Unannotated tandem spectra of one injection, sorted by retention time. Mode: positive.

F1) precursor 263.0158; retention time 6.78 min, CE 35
mass_to_charge = [130.1647,134.1781,147.1465,148.1707,185.0751,203.1330,227.0736,228.1098,245.0667,246.1329]
height = [6,9,6,7,11,11,40,15,100,7]

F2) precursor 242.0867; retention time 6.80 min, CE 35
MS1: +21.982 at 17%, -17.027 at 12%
mass_to_charge = [110.1421,138.0596,156.1462,180.0912,189.0659,198.1190,207.0936,224.0680,225.0220]
height = [19,2,18,40,15,91,7,100,30]

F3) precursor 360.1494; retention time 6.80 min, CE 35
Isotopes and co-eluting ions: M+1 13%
mass_to_charge = [163.0924,180.2213,198.0411,276.7834,288.7867,306.8806,324.0712,324.8561,342.4138,343.0304]
height = [5,7,10,5,18,8,19,100,33,35]

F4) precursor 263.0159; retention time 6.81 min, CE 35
mass_to_charge = [130.1732,133.9387,147.1604,148.0563,199.0235,209.1405,217.0935,226.9715,228.0676,244.9816]
height = [15,9,21,4,8,6,16,34,14,100]

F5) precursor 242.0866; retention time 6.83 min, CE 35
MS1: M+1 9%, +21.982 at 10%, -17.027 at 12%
mass_to_charge = [110.1435,180.1340,189.0417,198.1038,206.0687,206.9805,224.0652,225.0040]
height = [15,30,14,69,3,15,100,40]

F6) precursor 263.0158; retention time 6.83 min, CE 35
mass_to_charge = [129.1527,148.1863,185.0153,203.0522,209.1439,217.1074,227.1592,228.1017,245.0260,246.0455]
height = [15,9,8,4,18,29,52,26,100,10]

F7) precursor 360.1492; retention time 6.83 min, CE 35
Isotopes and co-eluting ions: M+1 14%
mass_to_charge = [127.0745,136.0677,163.0886,180.2052,198.0103,289.0346,306.9053,324.7864,341.8571,342.7136]
height = [3,3,4,8,6,10,5,100,5,47]

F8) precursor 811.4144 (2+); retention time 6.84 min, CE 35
mass_to_charge = [666.3604,680.2017,681.0524,722.9528,736.7485,737.5019,788.5989,793.6282,1165.6003,1222.5518]
height = [16,53,15,20,100,34,18,13,19,8]

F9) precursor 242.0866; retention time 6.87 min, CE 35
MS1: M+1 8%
mass_to_charge = [156.1998,180.1875,189.0171,198.1487,224.0597,224.9482]
height = [6,14,13,31,100,35]

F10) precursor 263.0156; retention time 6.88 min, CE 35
mass_to_charge = [130.1350,147.0935,185.0862,203.1369,209.1455,217.0769,227.0225,228.0164,245.0909,246.2099]
height = [22,26,6,6,8,44,37,17,100,6]

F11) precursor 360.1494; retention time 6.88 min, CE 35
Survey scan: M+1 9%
mass_to_charge = [119.1245,127.1445,136.0749,163.0705,180.0681,198.1397,288.6866,324.2308,324.9912,342.6840]
height = [20,4,37,5,8,7,10,21,100,38]

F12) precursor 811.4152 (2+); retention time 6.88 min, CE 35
mass_to_charge = [666.0740,679.7798,680.4849,722.7100,736.6249,737.4426,788.1066,793.0604,1164.4951,1165.5320]
height = [13,23,32,14,100,16,16,7,15,11]

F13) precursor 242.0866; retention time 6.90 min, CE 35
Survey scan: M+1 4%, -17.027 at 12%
mass_to_charge = [110.1257,152.1295,156.1467,180.0180,189.0401,198.2072,206.8555,224.0180,224.8971]
height = [3,4,3,9,17,17,15,100,39]

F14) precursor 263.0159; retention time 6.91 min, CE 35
mass_to_charge = [130.1173,147.1058,148.1168,172.0583,199.0726,200.2047,217.1055,227.2411,228.1308,245.0732]
height = [13,19,13,5,4,5,39,34,16,100]

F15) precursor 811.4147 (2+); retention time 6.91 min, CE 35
mass_to_charge = [666.1124,679.8458,680.4509,723.0526,736.6644,737.4599,788.1968,793.5629,1164.5680,1165.5752]
height = [13,23,38,10,100,22,19,10,14,12]

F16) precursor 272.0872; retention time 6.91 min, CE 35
mass_to_charge = [156.1044,226.1165,235.9431,254.1417]
height = [100,62,3,74]

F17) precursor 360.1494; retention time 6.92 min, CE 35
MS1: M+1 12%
mass_to_charge = [119.1367,136.1098,180.2033,231.1576,288.9304,306.3491,324.1954,324.9965,341.9106,342.8346]
height = [41,70,5,7,19,7,20,100,13,49]

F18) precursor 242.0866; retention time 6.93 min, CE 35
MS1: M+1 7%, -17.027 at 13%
mass_to_charge = [156.1255,177.0737,180.0220,189.0681,198.1798,224.0332,224.9656]
height = [2,3,5,15,14,100,41]

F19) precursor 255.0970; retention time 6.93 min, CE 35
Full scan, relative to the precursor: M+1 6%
mass_to_charge = [123.1101]
height = [100]

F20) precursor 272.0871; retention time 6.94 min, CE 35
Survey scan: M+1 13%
mass_to_charge = [156.1318,226.1347,236.1277,254.0605]
height = [100,62,3,69]

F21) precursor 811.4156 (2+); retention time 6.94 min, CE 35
mass_to_charge = [666.1990,679.7949,680.4695,722.8186,736.6978,737.4720,788.2816,802.0374,1164.5210,1165.5696]
height = [15,12,47,15,100,27,19,8,10,19]

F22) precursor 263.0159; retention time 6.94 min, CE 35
mass_to_charge = [133.0890,185.0015,199.1727,210.0321,217.1158,227.0794,228.1434,235.1476,245.1965,246.0796]
height = [2,4,9,5,26,24,19,3,100,6]

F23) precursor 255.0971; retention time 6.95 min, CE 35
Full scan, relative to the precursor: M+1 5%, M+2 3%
mass_to_charge = [123.1414]
height = [100]

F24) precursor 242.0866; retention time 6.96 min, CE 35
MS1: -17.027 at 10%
mass_to_charge = [180.1441,189.0237,198.2001,206.1956,206.8269,224.0654,225.0322,234.1250]
height = [3,12,8,4,13,100,38,2]

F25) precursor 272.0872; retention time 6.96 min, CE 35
mass_to_charge = [110.1257,156.1022,226.0781,236.1293,254.0490]
height = [15,100,65,4,62]

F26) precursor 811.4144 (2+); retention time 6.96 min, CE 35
mass_to_charge = [666.0378,679.8524,680.5195,723.1254,736.6298,737.4921,788.1369,788.9650,1164.5608,1165.5591]
height = [14,29,35,8,100,22,17,8,16,12]

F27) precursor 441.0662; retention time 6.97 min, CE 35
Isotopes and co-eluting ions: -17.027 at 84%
mass_to_charge = [179.1553,292.2405,298.0967,312.1186,343.8099,363.1179,377.0235,409.1020,423.0182,423.8448]
height = [22,27,14,67,64,15,14,58,100,61]

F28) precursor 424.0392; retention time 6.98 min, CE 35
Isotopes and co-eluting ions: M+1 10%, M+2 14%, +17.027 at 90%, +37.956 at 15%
mass_to_charge = [185.2322,202.2296,292.1839,294.2308,334.0512,343.9442,349.2673,360.0225,371.0359,405.2657]
height = [29,39,24,66,64,100,78,36,35,36]

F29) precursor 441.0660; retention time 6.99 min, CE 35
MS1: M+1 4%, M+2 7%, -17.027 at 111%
mass_to_charge = [179.0070,288.0737,288.9440,312.1415,325.3799,349.0791,381.2077,413.0216,423.1317,423.7901]
height = [32,28,27,63,19,43,24,20,100,85]

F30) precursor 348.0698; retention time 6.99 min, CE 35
mass_to_charge = [119.1420,136.0894]
height = [5,100]

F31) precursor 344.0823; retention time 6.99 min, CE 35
mass_to_charge = [118.1469,132.0122,150.1766,182.0935,212.0354,229.1592,246.1930,310.9734,326.2595,327.1685]
height = [26,7,22,100,10,7,11,17,22,7]

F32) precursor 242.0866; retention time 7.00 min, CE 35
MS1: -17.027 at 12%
mass_to_charge = [110.1219,126.9219,138.1541,182.1734,196.1950,198.2427,204.0500,205.9628,224.1413,224.9812]
height = [8,4,11,5,100,50,7,7,52,13]

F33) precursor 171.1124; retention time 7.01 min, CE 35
mass_to_charge = [138.9949,143.1618,153.0820]
height = [100,4,9]

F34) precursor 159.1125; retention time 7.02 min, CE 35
mass_to_charge = [97.0822,115.1503,127.1550,141.0998,142.1028]
height = [3,4,16,100,8]

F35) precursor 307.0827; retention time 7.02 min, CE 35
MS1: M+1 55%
mass_to_charge = [130.0656,162.0835,231.0949,242.7867,260.7281,275.7988]
height = [100,2,2,29,4,49]

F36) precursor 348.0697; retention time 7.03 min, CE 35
mass_to_charge = [119.1392,136.1137,330.1416]
height = [5,100,3]

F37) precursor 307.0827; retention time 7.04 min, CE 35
mass_to_charge = [130.1028,177.0221,231.0685,242.7570,244.0034,270.2390,275.7392,280.1378,288.9891,290.2331]
height = [100,2,3,32,2,11,64,4,4,3]

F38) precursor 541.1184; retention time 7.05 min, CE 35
mass_to_charge = [209.9957,211.0674,242.8685,321.1454,339.1334,371.9822,412.0448,460.8921,522.5848,524.0261]
height = [11,12,13,13,100,23,33,12,15,18]

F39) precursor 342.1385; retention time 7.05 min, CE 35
mass_to_charge = [144.0543,221.2508,245.0435,274.1437,278.0970,285.0850,310.0394,322.0866,324.0349,327.2266]
height = [27,4,6,85,10,4,100,4,25,5]

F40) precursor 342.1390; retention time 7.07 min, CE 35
mass_to_charge = [118.1599,274.0930,309.9467,324.1364]
height = [100,12,14,3]

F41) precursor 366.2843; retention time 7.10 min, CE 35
mass_to_charge = [219.0257,237.1026,249.1171,277.9359,306.1520,320.2823,322.0522,335.8958,348.1694]
height = [6,3,100,2,3,4,6,2,3]

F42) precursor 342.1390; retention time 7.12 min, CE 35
mass_to_charge = [156.1335,212.8817,229.9978,267.7609,274.0089,296.1842,306.2753,310.0005,324.0866,325.2202]
height = [4,4,3,2,69,8,5,100,23,6]

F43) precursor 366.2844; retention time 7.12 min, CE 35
mass_to_charge = [172.9886,219.1641,237.2291,249.0909,277.8848,308.1724,321.9912,347.9713,348.9604,357.8076]
height = [3,5,4,100,3,3,2,4,2,4]

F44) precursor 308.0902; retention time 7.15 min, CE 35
mass_to_charge = [144.0806,162.0582,179.1577,233.1292,244.0438,266.0115,279.9594,290.0950,298.9968]
height = [4,29,100,16,5,2,5,5,2]

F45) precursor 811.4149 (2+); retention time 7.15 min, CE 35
mass_to_charge = [666.1503,680.1108,680.8604,723.1440,736.6926,737.5092,788.4562,793.9927,1164.4712,1165.5508]
height = [14,43,9,11,100,18,15,7,11,13]

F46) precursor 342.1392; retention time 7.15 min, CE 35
mass_to_charge = [144.1165,245.2192,274.0082,278.1537,299.9702,310.0260,324.1664,324.9614,326.1376,333.8031]
height = [29,4,82,4,9,100,18,8,3,4]

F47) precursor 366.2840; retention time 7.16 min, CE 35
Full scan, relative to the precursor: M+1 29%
mass_to_charge = [173.0946,204.0143,219.2750,237.1012,249.1724,276.8467,277.8457,301.8807,305.9286,321.9586]
height = [6,4,3,3,100,3,3,3,6,6]

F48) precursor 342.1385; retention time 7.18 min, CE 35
mass_to_charge = [118.0910,274.1056,310.0406,314.3094,324.1913]
height = [100,27,43,3,4]

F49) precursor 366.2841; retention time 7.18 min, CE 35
mass_to_charge = [154.1059,179.1619,219.0838,249.1255,250.1451,304.9343,319.8826,322.0847,333.9863,348.0346]
height = [7,10,16,100,6,6,6,16,7,14]

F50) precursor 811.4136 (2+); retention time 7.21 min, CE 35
mass_to_charge = [666.5190,680.0871,680.8948,722.6473,736.6373,737.4819,788.5256,1164.4949,1165.5208,1222.5765]
height = [10,49,13,10,100,28,16,14,15,8]

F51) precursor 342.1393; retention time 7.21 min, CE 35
mass_to_charge = [118.1347,144.1847,273.9907,310.0024,314.0901,324.2840,325.0797]
height = [100,9,33,37,2,3,2]

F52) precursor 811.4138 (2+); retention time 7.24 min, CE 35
mass_to_charge = [666.0357,680.1225,681.1077,722.7545,736.6218,737.4642,787.8989,788.6044,1164.4910,1165.4967]
height = [12,43,8,11,100,16,9,13,13,11]

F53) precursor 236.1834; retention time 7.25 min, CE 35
mass_to_charge = [137.8357,142.0083,159.0982,166.0475,176.1282,176.9485,190.1134,191.0869,200.1651,217.9569]
height = [12,18,15,86,91,20,39,14,28,100]

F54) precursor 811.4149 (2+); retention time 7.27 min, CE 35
mass_to_charge = [666.5662,679.8312,680.5016,722.6863,736.6581,737.5151,787.8660,788.5493,1164.5374,1165.5594]
height = [9,26,35,12,100,18,8,17,16,11]

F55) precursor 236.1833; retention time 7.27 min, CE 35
mass_to_charge = [151.1443,176.2097,189.9474,192.1068,195.1681,208.0653,218.0968]
height = [7,33,28,5,8,8,100]

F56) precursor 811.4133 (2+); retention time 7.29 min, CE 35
mass_to_charge = [666.1278,679.8582,680.5208,723.0359,736.6103,737.4731,788.2665,793.5991,1164.5896,1165.5479]
height = [11,17,42,10,100,28,18,9,14,14]

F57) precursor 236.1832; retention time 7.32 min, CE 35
mass_to_charge = [102.1189,153.1062,166.1243,176.0532,179.1254,190.0397,191.1899,193.1087,207.0882,218.0145]
height = [8,13,63,70,5,58,16,5,5,100]

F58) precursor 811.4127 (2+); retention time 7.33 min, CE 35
mass_to_charge = [666.0925,680.0760,680.9487,722.6143,736.3237,737.0222,787.8278,788.5220,1164.5671,1165.5891]
height = [16,61,19,14,55,100,12,22,18,20]

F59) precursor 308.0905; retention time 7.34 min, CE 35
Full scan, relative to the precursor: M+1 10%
mass_to_charge = [144.1454,162.1579,179.0720,202.0261,233.1508,244.0798,266.0245,280.0746,290.0879]
height = [3,25,100,3,17,7,4,7,6]

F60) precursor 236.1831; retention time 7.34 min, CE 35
mass_to_charge = [132.0487,165.9611,176.1234,178.2168,180.2082,190.0486,204.0055,208.1491,217.9613,219.2017]
height = [9,72,73,10,66,56,17,11,100,12]

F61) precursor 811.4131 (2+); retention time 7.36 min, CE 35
mass_to_charge = [679.8430,680.5438,723.0576,736.5961,737.4855,788.1374,793.2109,1065.4894,1164.4910,1165.5709]
height = [30,26,9,100,19,19,8,8,14,13]

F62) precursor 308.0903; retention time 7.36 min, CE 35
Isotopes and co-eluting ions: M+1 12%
mass_to_charge = [162.0864,179.0566,202.0353,233.1237,244.0760,245.1054,265.9407,280.0703,290.2142,291.1428]
height = [26,100,3,15,11,3,4,11,5,2]

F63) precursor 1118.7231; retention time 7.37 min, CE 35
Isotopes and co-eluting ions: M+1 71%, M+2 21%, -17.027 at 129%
mass_to_charge = [342.3676,367.3300,649.4903,664.4540,1100.5940]
height = [19,21,13,41,100]

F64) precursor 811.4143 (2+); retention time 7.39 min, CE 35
mass_to_charge = [666.5726,680.1235,680.9850,722.6031,736.6187,737.4650,787.7569,788.4389,1164.5590,1165.5603]
height = [8,47,9,12,100,21,7,15,13,12]

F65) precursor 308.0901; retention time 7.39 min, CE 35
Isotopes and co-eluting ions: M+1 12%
mass_to_charge = [143.9981,162.1154,179.1133,202.0327,233.1394,244.0746,245.0711,265.9862,280.0102,290.0887]
height = [3,23,100,6,16,14,2,7,14,5]

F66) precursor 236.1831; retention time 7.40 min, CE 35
mass_to_charge = [173.1651,176.0193,177.1181,180.1463,190.1733,192.0512,218.0036,221.1882]
height = [5,30,3,38,43,8,100,13]

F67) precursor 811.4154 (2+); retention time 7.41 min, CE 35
mass_to_charge = [666.2393,680.1798,681.0539,722.6733,736.6248,737.4937,788.2173,793.6798,1164.5383,1165.5627]
height = [15,57,8,12,100,25,19,12,15,17]

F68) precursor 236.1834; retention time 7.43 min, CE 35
mass_to_charge = [138.8887,155.1043,166.1579,169.1633,176.1511,180.1358,190.2231,191.2128,193.1719,217.9983]
height = [10,14,88,9,39,24,20,13,7,100]

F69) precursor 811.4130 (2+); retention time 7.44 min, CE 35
mass_to_charge = [666.1068,679.7713,680.4526,722.6972,736.5945,737.4547,788.1049,793.7817,1164.5508,1165.5603]
height = [12,24,33,13,100,18,15,8,15,10]

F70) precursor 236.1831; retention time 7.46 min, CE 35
mass_to_charge = [159.1506,165.9802,179.8418,188.2253,190.0894,192.0051,204.0926,208.2249,217.9725,219.1818]
height = [93,70,69,17,72,11,19,15,100,13]

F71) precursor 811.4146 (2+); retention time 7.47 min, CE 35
mass_to_charge = [679.8250,680.5156,722.7195,736.6568,737.4706,788.1801,789.0750,793.6511,1164.5621,1165.5660]
height = [21,39,12,100,27,20,9,9,12,15]

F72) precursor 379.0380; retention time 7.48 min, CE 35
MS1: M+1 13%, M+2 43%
mass_to_charge = [309.9991,310.9670]
height = [33,100]

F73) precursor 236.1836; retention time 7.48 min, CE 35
mass_to_charge = [159.1624,166.1042,176.1081,189.9623,195.0565,218.0105,218.9322]
height = [4,100,14,10,10,99,21]

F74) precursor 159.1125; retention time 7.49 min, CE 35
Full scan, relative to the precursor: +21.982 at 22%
mass_to_charge = [77.0557,99.0665,114.0675,115.0630,116.0376,118.0837,127.1031,131.0622,141.1068,142.1630]
height = [2,3,5,12,3,6,6,22,100,14]

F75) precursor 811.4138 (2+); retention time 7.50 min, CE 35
mass_to_charge = [666.5626,680.0903,680.8614,722.7347,736.3046,737.0187,788.2378,788.9970,1164.5637,1165.6143]
height = [11,63,11,14,62,100,20,10,19,14]

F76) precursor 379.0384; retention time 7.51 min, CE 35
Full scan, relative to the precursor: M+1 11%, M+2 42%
mass_to_charge = [309.9827,310.9868]
height = [33,100]

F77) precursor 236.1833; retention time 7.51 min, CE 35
mass_to_charge = [126.1238,159.1569,163.0633,180.0513,190.1749,194.2210,205.9051,208.2004,218.2196,219.0363]
height = [6,8,10,49,14,8,7,8,100,18]

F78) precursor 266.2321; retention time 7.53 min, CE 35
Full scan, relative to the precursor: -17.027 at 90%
mass_to_charge = [166.1157,167.1731,174.0806,202.1005,222.9288,237.9816,238.9902,248.2101,249.2477,251.1471]
height = [13,7,7,52,6,100,6,10,8,16]

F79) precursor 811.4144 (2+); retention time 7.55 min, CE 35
mass_to_charge = [666.4543,680.1130,681.0908,722.6114,736.6431,737.4811,788.1581,1065.5664,1164.5759,1165.5737]
height = [10,49,13,15,100,26,21,7,14,13]

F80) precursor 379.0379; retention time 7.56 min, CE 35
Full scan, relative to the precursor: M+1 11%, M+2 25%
mass_to_charge = [310.0067,311.0000]
height = [31,100]

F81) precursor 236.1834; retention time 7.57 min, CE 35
mass_to_charge = [159.0502,160.9731,166.1129,180.2094,193.0818,195.0043,200.0201,212.9181,218.0019,218.9087]
height = [21,12,74,100,45,14,20,50,89,22]

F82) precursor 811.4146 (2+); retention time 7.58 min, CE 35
mass_to_charge = [666.1503,679.9169,680.6700,722.7656,736.4095,737.0110,788.2398,793.6266,1164.4449,1165.4830]
height = [16,38,40,14,44,100,20,12,14,17]

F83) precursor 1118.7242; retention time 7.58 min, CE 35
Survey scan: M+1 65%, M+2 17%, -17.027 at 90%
mass_to_charge = [756.2997]
height = [100]

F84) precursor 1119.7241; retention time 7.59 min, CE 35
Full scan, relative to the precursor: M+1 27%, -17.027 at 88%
mass_to_charge = [1092.0447]
height = [100]

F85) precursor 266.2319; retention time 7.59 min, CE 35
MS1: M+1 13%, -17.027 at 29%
mass_to_charge = [166.1031,167.0995,199.0927,202.0766,238.0367,239.0212,248.1694,249.1807,250.2743,250.9948]
height = [9,7,6,63,100,6,15,10,12,21]

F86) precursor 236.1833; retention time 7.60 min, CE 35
mass_to_charge = [159.1456,166.2133,175.9736,180.1272,190.0724,192.9371,200.2302,208.1777,218.0919,218.8470]
height = [14,51,12,73,22,14,11,25,100,17]

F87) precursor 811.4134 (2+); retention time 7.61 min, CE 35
mass_to_charge = [666.0690,679.8276,680.4835,722.6309,736.5984,737.5674,788.5143,793.1717,1164.5438,1165.5471]
height = [12,23,38,13,100,19,16,8,12,13]

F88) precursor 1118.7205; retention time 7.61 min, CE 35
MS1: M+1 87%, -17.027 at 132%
mass_to_charge = [1100.3763]
height = [100]

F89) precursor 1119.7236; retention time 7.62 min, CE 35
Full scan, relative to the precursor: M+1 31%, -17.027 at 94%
mass_to_charge = [737.6416,1073.5684]
height = [27,100]

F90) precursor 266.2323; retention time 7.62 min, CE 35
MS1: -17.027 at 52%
mass_to_charge = [166.0623,167.1806,173.9853,202.0763,223.0607,238.0057,239.2063,249.0739,249.9710,250.9722]
height = [12,7,10,49,5,100,5,15,6,27]

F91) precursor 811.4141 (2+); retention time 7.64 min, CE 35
mass_to_charge = [666.1129,680.1229,680.9297,722.7066,736.6691,737.5193,787.9153,788.6835,1164.5021,1165.5068]
height = [16,51,15,16,100,21,9,21,16,13]

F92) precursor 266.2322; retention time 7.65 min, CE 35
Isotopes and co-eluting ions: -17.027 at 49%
mass_to_charge = [165.9998,173.8990,195.2352,201.9870,222.9924,237.9582,248.1857,249.1089,250.0127,251.0299]
height = [7,11,8,59,7,100,9,11,7,23]

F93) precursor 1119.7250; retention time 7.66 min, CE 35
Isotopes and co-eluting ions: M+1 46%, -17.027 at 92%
mass_to_charge = [537.2445]
height = [100]

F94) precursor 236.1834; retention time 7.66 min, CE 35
mass_to_charge = [133.1468,159.1577,166.1908,176.0931,179.1344,180.1797,190.0927,206.2569,218.1452,218.9588]
height = [18,36,100,23,31,57,73,17,62,19]

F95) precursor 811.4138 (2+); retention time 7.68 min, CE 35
mass_to_charge = [666.1336,680.1503,681.0793,722.9437,736.7228,737.5922,788.2256,1066.5247,1164.4900,1165.5946]
height = [10,41,11,13,100,18,14,7,9,17]

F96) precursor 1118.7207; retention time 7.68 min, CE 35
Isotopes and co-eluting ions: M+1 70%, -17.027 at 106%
mass_to_charge = [1098.0090]
height = [100]

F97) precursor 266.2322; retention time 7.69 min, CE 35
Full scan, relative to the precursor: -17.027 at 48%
mass_to_charge = [166.0886,174.1537,175.1330,177.1245,202.0852,203.0318,238.0206,248.1874,249.0718,250.9654]
height = [17,14,9,7,80,9,100,16,60,33]

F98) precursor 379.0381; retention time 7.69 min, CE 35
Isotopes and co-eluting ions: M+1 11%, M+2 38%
mass_to_charge = [309.9738,310.9460]
height = [32,100]

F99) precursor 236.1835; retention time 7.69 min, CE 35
mass_to_charge = [161.0231,166.1826,177.2142,180.1973,190.0762,192.1209,204.1695,207.9254,217.8562,218.7572]
height = [9,100,7,27,22,20,9,6,51,22]

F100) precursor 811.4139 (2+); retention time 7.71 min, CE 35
mass_to_charge = [666.1360,680.1424,680.9897,722.4156,723.1675,736.6622,737.4724,788.1877,1164.5542,1165.5068]
height = [12,53,13,7,11,100,23,17,14,15]

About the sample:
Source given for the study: Brassica oleracea var. capitata
MS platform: LTQ-FT (Thermo Fisher Scientific)
Sample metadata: organism: Brassica oleracea var. capitata; tissue: leaf; cultivar: Kinkei201gou
Dataset: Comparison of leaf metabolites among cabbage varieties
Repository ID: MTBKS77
